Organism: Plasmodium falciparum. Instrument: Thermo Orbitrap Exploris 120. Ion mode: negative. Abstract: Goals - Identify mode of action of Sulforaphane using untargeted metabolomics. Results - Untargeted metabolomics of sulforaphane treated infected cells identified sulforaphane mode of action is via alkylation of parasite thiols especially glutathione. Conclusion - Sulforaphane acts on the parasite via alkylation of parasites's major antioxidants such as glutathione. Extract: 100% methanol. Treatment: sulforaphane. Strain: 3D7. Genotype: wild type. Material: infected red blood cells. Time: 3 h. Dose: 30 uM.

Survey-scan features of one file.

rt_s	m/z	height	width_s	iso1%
437	664.430	7.1e4	54	-
438	185.106	1.4e5	30	-
438	377.142	1.1e5	41	-
438	649.411	1.0e5	17	-
440	93.020	7.6e4	9	-
440	251.059	7.1e4	14	-
441	165.041	2.4e5	14	-
441	650.319	7.4e4	11	-
441	190.037	6.8e4	20	-
443	134.047	1.0e5	12	-
444	173.093	1.4e5	23	-
444	253.131	1.4e5	16	-
447	421.220	7.6e4	15	-
447	616.339	6.9e4	15	-
448	341.183	1.5e5	20	-
448	491.230	1.0e5	15	-
448	110.976	9.7e4	15	-
448	534.235	7.2e4	12	-
449	563.312	7.1e5	15	26
449	102.056	1.5e5	96	-
449	789.481	8.5e4	12	56
450	579.282	1.6e5	12	44
450	641.091	1.4e5	131	-
451	547.733	4.6e5	18	58
451	259.073	3.7e5	37	12
452	237.083	2.0e5	9	-
452	93.021	7.8e4	9	-
454	213.186	7.6e4	80	-
455	181.051	8.7e4	18	-
455	275.047	7.4e4	28	-
456	101.734	1.2e5	40	-
456	548.736	9.6e4	17	-
457	692.437	1.4e5	17	-
457	160.061	1.1e5	15	-
458	918.602	1.1e5	43	-
460	703.407	1.3e5	16	-
460	237.107	7.1e4	6	-
460	139.007	6.9e4	91	-
461	237.083	3.4e5	12	-
461	217.083	2.4e5	17	-
461	292.140	7.2e4	17	-
462	489.170	1.1e5	16	-
462	93.020	9.6e4	5	-
463	251.071	4.4e5	15	13
463	455.182	4.1e5	18	21
463	996.669	1.4e5	40	-
463	377.135	1.0e5	18	-
463	357.089	8.8e4	16	-
464	530.239	1.3e5	21	32
465	450.175	1.3e5	36	-
465	72.588	1.2e5	15	-
465	423.093	1.1e5	41	-
465	708.260	6.7e4	37	-
466	116.928	1.4e5	4	-
466	997.673	7.5e4	37	-
468	411.057	9.7e4	39	-
468	417.189	6.8e4	13	-
468	99.009	6.8e4	32	-
469	531.275	2.5e5	36	-
469	481.161	2.1e5	12	-
469	237.107	7.8e4	12	-
471	692.437	1.8e5	44	-
471	513.146	1.7e5	32	-
471	529.299	1.0e5	27	-
471	917.602	4.3e5	44	-
471	76.715	2.8e5	73	-
471	692.427	2.8e5	70	-
471	103.999	1.6e5	93	-
471	512.203	9.0e4	24	-
471	655.277	8.3e4	15	-
473	254.067	1.1e5	8	-
475	317.125	1.2e5	19	-
475	925.380	7.9e4	26	70
477	735.272	2.7e5	28	-
477	686.278	1.4e5	39	-
477	544.175	1.4e5	36	-
477	515.283	1.2e5	39	38
477	372.141	9.8e4	5	-
477	93.001	8.6e4	73	-
477	95.980	8.4e4	24	-
478	186.045	2.3e5	11	-
478	221.012	1.2e5	11	-
478	234.956	1.0e5	11	-
478	346.119	6.9e4	6	-
479	555.224	1.2e5	21	-
479	761.459	1.0e5	11	46
479	532.278	7.0e4	30	-
479	395.112	7.0e4	9	-
480	335.068	3.3e5	42	-
480	438.236	8.7e4	21	-
481	247.093	4.9e5	17	-
481	373.130	4.9e5	11	12
481	924.377	1.7e5	32	-
481	736.274	9.1e4	30	-
481	538.291	8.6e4	16	-
481	482.073	1.9e5	15	-
481	345.111	7.9e4	9	-
481	184.061	7.1e4	21	-
482	82.954	2.7e5	16	-
482	113.024	7.0e4	18	-
483	689.388	1.3e5	42	-
483	744.556	8.9e4	9	-
483	542.214	8.1e4	8	-
483	763.369	7.8e4	14	-
483	528.235	7.2e4	6	-
484	368.095	9.4e4	15	-
484	298.247	8.8e4	121	-
485	237.108	1.9e5	9	-
485	84.951	1.1e5	13	-
486	199.145	8.2e4	117	-
486	693.430	7.6e4	29	-
487	337.017	3.6e5	7	-
487	239.098	1.2e5	7	-
487	227.961	1.1e5	9	-
487	130.040	9.0e4	18	-
487	453.210	6.7e4	14	-
489	313.078	1.0e5	14	-
490	171.066	1.4e5	32	-
490	954.388	9.2e4	34	-
491	237.075	2.9e5	16	-
491	125.899	1.3e5	31	-
491	129.039	6.8e5	19	-
491	125.900	1.9e5	26	-
491	127.897	8.3e4	8	-
491	185.112	7.1e4	23	-
491	178.051	7.1e4	5	-
492	237.068	1.6e5	7	-
492	237.058	1.4e5	12	-
492	237.045	1.3e5	13	-
492	79.958	1.1e5	18	-
492	237.138	1.0e5	18	-
492	329.249	8.2e4	15	-
493	237.106	4.1e5	9	-
493	91.040	3.8e5	15	-
494	237.073	3.0e5	9	-
494	715.284	2.1e5	26	-
494	79.958	1.9e5	14	-
495	237.078	4.9e5	11	-
495	463.260	4.0e5	65	-
496	655.298	1.5e5	17	50
496	479.181	9.0e4	29	-
496	183.103	7.7e4	30	-
496	211.134	7.5e4	9	-
496	328.022	7.5e4	7	-
496	311.296	7.5e4	21	-
497	79.957	3.9e5	19	-
497	199.145	1.1e5	5	-
497	129.092	8.2e4	17	-
497	326.024	8.1e4	29	-
498	371.066	7.9e4	62	-
499	952.391	4.6e5	35	63
499	464.263	9.3e4	26	-
499	240.084	9.0e4	26	-
499	79.255	7.0e4	30	-
500	417.199	2.6e5	16	-
500	240.099	1.7e5	25	-
500	225.125	1.4e5	56	-
501	123.902	4.7e5	38	-
502	178.067	1.3e5	24	-
502	478.199	1.1e5	17	-
502	127.897	9.4e4	14	-
502	241.092	8.7e4	5	-
502	185.106	6.7e4	30	-
502	237.109	3.6e5	16	-
502	267.066	1.0e5	6	-
502	716.288	8.9e4	28	-
502	270.252	8.4e4	5	-
503	237.157	8.5e4	12	-
503	300.095	7.6e4	29	-
503	499.224	7.0e4	12	-
503	147.030	7.0e4	39	-
504	93.021	9.1e4	12	-
505	132.868	1.2e5	16	-
506	547.317	4.8e5	43	-
506	237.111	3.0e5	5	-
506	191.020	1.3e5	46	-
506	257.240	1.1e5	32	-
506	134.865	8.5e4	6	-
507	237.103	6.2e5	25	-
507	96.009	1.2e5	104	-
507	475.216	1.2e5	4	-
507	93.001	9.6e4	4	-
508	237.085	6.6e5	6	-
508	611.272	1.7e5	14	27
508	689.389	1.3e5	22	-
509	199.098	8.0e4	54	-
510	155.010	1.7e5	13	-
510	111.020	1.0e5	21	-
510	568.266	6.7e4	11	-
511	441.166	4.9e5	14	-
511	548.321	1.6e5	28	-
511	373.173	1.2e5	20	-
512	267.073	2.9e5	14	-
512	735.273	2.2e5	11	38
512	498.176	1.6e5	13	-
512	352.064	9.4e4	16	-
512	140.072	8.4e4	32	-
512	140.986	8.3e4	7	-
512	337.017	3.3e5	6	-
512	267.066	2.3e5	5	-
512	384.144	2.1e5	13	21
512	505.172	1.4e5	9	-
512	512.203	1.3e5	11	-
512	689.467	1.2e5	14	-
512	686.278	1.2e5	11	40
512	513.147	1.2e5	10	-
512	258.098	1.1e5	24	-
512	213.186	8.5e4	163	-
512	532.278	7.7e4	15	-
512	830.368	6.7e4	5	-
513	592.269	3.5e5	6	26
513	637.349	1.6e5	15	30
513	721.204	1.3e5	14	31
513	499.168	9.1e4	5	-
513	554.250	7.2e4	14	-
514	74.025	1.5e5	32	-
514	570.245	1.2e5	7	-
514	423.093	1.1e5	13	-
514	277.071	6.7e4	9	-
515	259.073	4.8e5	12	9
515	354.170	1.7e5	8	-
515	116.035	1.6e5	17	-
515	98.025	1.4e5	113	-
515	170.997	1.4e5	41	-
515	203.067	1.2e5	16	-
515	918.603	9.8e4	12	-
515	275.047	9.0e4	14	-
515	190.583	8.0e4	14	-
516	534.235	1.6e5	9	-
516	471.177	1.5e5	19	-
516	483.213	1.2e5	8	-
516	101.734	1.1e5	13	-
517	463.198	6.7e4	10	-
518	305.216	4.8e5	33	-
518	236.105	1.7e5	30	-
518	164.035	1.6e5	28	-
518	411.057	1.6e5	12	-
518	305.081	1.1e5	18	-
518	426.135	8.6e4	10	-
518	404.155	8.1e4	10	-
518	389.270	7.9e4	33	-
519	784.150	3.0e5	15	39
519	116.072	1.7e5	13	-
519	589.328	1.5e5	26	25
519	296.136	1.4e5	13	-
519	863.566	7.5e4	38	-
519	591.257	7.0e4	7	-
520	598.382	2.4e5	12	-
520	316.151	1.2e5	13	-
520	771.568	1.1e5	25	-
520	983.720	9.8e4	23	-
520	235.121	9.7e4	29	-
520	381.203	8.1e4	28	-
520	93.020	7.6e4	16	-
521	238.108	2.2e5	36	-
521	173.082	8.8e4	43	-
521	227.092	8.7e4	29	-
521	732.521	6.7e4	22	-
522	372.222	3.3e5	34	-
522	738.508	7.9e4	40	-
522	399.250	2.4e5	23	-
522	577.771	9.3e4	16	54
522	599.385	8.6e4	12	-
523	817.512	8.4e4	22	42
523	503.352	7.9e4	23	-
523	293.114	6.9e4	21	-
524	758.555	4.2e5	24	-
524	611.402	1.4e5	22	-
524	970.708	1.3e5	23	-
524	167.058	1.0e5	24	-
524	225.099	9.5e4	16	-
524	396.189	7.9e4	13	-
525	144.030	5.1e5	16	-
525	386.238	3.8e5	26	13
525	126.020	2.8e5	16	-
525	119.035	1.0e5	37	-
525	353.158	1.0e5	15	-
525	716.474	9.1e4	21	-
525	677.443	9.0e4	26	-
525	159.077	8.5e4	11	-
525	489.312	7.5e4	20	-
525	531.255	7.0e4	25	-
525	718.488	6.8e4	30	-
526	306.219	8.0e4	30	-
526	279.180	7.9e4	26	-
526	82.030	7.3e4	25	-
526	139.007	6.9e4	32	-
527	437.168	5.3e5	16	20
527	623.403	4.8e5	15	41
527	377.142	1.9e5	17	-
527	127.076	1.8e5	17	-
527	596.366	1.8e5	16	-
527	81.059	1.8e5	25	-
527	157.051	1.4e5	40	-
527	82.616	1.1e5	23	-
527	75.278	6.8e4	25	-
528	233.078	5.4e5	16	-
528	795.433	2.2e5	14	42
528	227.104	1.2e5	24	-
528	759.559	1.2e5	24	-
528	308.057	9.8e4	18	-
528	368.095	8.7e4	15	-
528	847.590	7.7e4	34	-
528	766.540	7.6e4	28	-
529	715.470	2.1e5	21	-
529	363.120	1.1e5	17	-
529	618.391	7.3e4	17	-
530	206.047	1.0e5	17	-
530	533.253	7.8e4	23	-
530	172.958	7.7e4	16	-
531	955.689	3.6e5	22	56
531	745.513	1.2e5	16	57
531	592.347	1.1e5	25	-
531	663.426	1.1e5	25	-
531	261.138	7.5e4	21	-
532	713.474	6.2e5	22	41
532	969.705	2.5e5	22	-
532	245.114	1.6e5	26	-
532	773.486	7.2e4	22	-
532	548.312	6.9e4	16	-
533	731.528	3.6e5	24	-
533	717.485	1.7e5	26	-
533	189.088	1.7e5	16	-
533	729.343	1.2e5	14	35
533	176.002	1.1e5	14	-
533	637.430	9.6e4	9	-
533	667.441	9.4e4	9	31
533	201.077	7.0e4	58	-
533	215.056	6.8e4	35	-
533	772.571	6.8e4	22	-
533	116.928	7.1e5	5	-
533	194.906	2.2e5	9	-
533	143.916	1.7e5	30	-
533	279.099	1.2e5	15	-
533	593.323	8.0e4	29	-
533	134.895	7.7e4	26	-
534	148.044	6.1e5	12	-
534	591.344	3.7e5	25	-
534	513.211	2.0e5	13	-
535	892.406	3.1e5	11	40
535	445.699	1.8e5	13	-
535	716.175	1.5e5	8	24
535	423.152	1.4e5	14	-
535	426.083	9.0e4	15	-
535	855.365	8.4e4	14	39
536	534.197	1.5e5	13	23
537	444.210	1.7e5	16	-
537	232.083	1.3e5	16	-
538	721.204	2.0e5	13	27
538	610.338	7.1e4	16	-
539	816.259	1.0e5	11	-
540	507.083	7.1e4	24	-
541	506.090	9.2e4	27	-
542	306.064	2.2e5	10	-
542	761.297	1.8e5	22	-
542	775.312	1.3e5	20	43
542	191.020	1.2e5	25	-
542	306.061	1.0e5	8	-
542	1005.171	8.4e4	18	-
543	583.030	3.3e5	9	28
543	803.497	1.8e5	21	-
543	417.163	1.4e5	16	-
543	483.142	8.1e4	16	-
543	210.088	6.6e4	16	-
544	483.086	2.7e5	16	-
544	487.095	2.3e5	16	-
544	254.078	1.1e5	13	-
544	578.331	2.8e5	20	-
544	971.212	1.7e5	12	36
544	514.345	1.1e5	13	-
545	272.089	7.4e5	17	-
545	215.104	4.5e5	28	11
545	307.074	3.1e5	17	-
545	185.155	7.1e4	42	-
545	93.020	6.8e4	13	-
546	258.098	1.8e5	16	17
546	107.470	1.3e5	15	-
546	153.532	6.8e4	13	-
547	970.216	4.1e5	16	-
547	989.200	3.6e5	19	36
547	483.082	3.5e5	17	-
547	609.103	2.6e5	15	31
547	124.991	2.5e5	18	-
547	306.065	2.3e5	16	-
547	288.066	1.6e5	15	-
547	483.134	1.2e5	16	-
547	762.300	8.4e4	19	-
548	153.036	1.8e5	10	-
548	204.086	1.4e5	16	-
548	471.065	7.2e4	16	-
549	718.305	1.6e5	16	-
549	696.188	1.4e5	26	-
550	403.556	1.2e5	11	-
550	808.119	1.1e5	16	-
550	273.092	8.9e4	16	-
550	804.499	7.7e4	22	-
551	344.032	7.5e4	27	-
552	344.023	6.7e4	26	-
554	328.058	2.8e5	29	-
554	581.082	2.0e5	25	25
